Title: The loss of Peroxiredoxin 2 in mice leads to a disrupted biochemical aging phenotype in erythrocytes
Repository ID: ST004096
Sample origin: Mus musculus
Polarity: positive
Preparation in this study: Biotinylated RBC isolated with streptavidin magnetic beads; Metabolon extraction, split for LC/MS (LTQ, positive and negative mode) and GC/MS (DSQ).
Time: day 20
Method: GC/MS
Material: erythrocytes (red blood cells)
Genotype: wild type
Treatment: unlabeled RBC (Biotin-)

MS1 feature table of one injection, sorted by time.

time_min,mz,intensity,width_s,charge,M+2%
15.74,195.2,6.9e4,2,-,-
15.74,354.7,1.1e5,2,-,-
15.74,239.0,6.6e4,1,-,-
15.74,65.9,6.6e4,1,-,-
15.74,103.0,6.6e4,1,-,-
15.75,401.1,7.4e4,4,-,-
15.75,135.3,7.0e4,6,-,-
15.76,179.2,7.2e4,4,-,-
15.76,295.1,6.8e4,2,-,-
15.76,59.1,8.6e4,1,-,-
15.76,357.1,7.7e4,1,1,-
15.77,342.1,1.6e5,9,-,-
15.77,268.3,7.5e4,1,-,-
15.77,415.2,8.9e4,7,-,-
15.78,163.1,9.3e4,2,-,-
15.79,95.6,1.3e5,3,-,-
15.79,278.9,6.7e4,2,-,-
15.79,251.1,6.8e4,4,-,-
15.80,430.1,1.0e5,3,-,-
15.80,134.1,8.4e4,5,-,-
15.80,401.0,7.3e4,4,-,-
15.80,81.0,6.3e4,3,-,-
15.81,145.3,8.4e4,4,-,-
15.81,195.1,7.5e4,1,-,-
15.81,71.8,7.3e4,1,-,-
15.81,205.4,1.4e5,5,-,-
15.81,253.0,7.5e4,2,-,-
15.81,190.5,1.2e5,1,-,-
15.82,339.9,1.1e5,2,-,-
15.82,118.7,8.9e4,2,-,-
15.82,97.0,8.9e4,3,-,-
15.83,299.2,6.3e4,2,-,-
15.84,265.3,1.1e5,2,-,-
15.84,119.1,1.1e5,2,-,-
15.84,132.2,7.9e4,6,-,-
15.84,203.4,6.2e4,5,-,-
15.84,179.0,6.2e4,2,-,-
15.86,96.5,1.1e5,2,-,-
15.86,194.2,7.4e4,1,-,-
15.86,71.2,6.5e4,2,-,-
